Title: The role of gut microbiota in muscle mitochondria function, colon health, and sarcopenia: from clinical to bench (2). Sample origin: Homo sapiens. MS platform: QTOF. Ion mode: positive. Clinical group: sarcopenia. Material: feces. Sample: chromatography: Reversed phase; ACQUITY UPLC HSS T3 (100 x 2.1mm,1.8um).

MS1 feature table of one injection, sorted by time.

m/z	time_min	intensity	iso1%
687.4	10.40	5.9e2	-
303.2	10.40	3.7e2	-
464.2	10.41	6.2e2	-
429.3	10.43	2.7e2	-
560.4	10.44	4.9e2	-
618.4	10.45	8.3e2	-
80.9	10.45	2.6e2	-
223.2	10.46	5.9e2	-
229.1	10.46	2.9e2	-
537.2	10.47	8.3e2	-
163.1	10.48	4.5e2	-
550.3	10.48	4.0e2	-
501.4	10.50	3.6e2	-
372.3	10.50	7.2e2	-
746.6	10.50	4.9e2	-
622.3	10.52	1.3e3	32
703.5	10.52	4.1e2	-
159.0	10.52	3.5e2	-
357.3	10.54	1.2e3	-
336.3	10.55	3.6e2	-
427.3	10.56	5.9e2	-
702.5	10.57	9.4e2	-
663.5	10.60	5.1e2	-
345.3	10.60	4.2e2	-
575.4	10.61	8.7e2	-
445.4	10.62	1.7e3	33
571.5	10.62	1.0e3	-
352.3	10.62	5.5e2	-
159.0	10.62	3.1e2	-
427.4	10.63	7.0e2	-
618.4	10.64	1.0e3	-
607.3	10.64	9.5e2	45
619.4	10.64	9.4e2	36
326.3	10.66	4.6e2	-
327.2	10.66	2.9e2	-
597.3	10.68	2.8e2	-
540.4	10.69	5.8e2	-
444.3	10.70	6.7e2	-
531.4	10.71	1.1e3	32
439.4	10.73	1.1e3	-
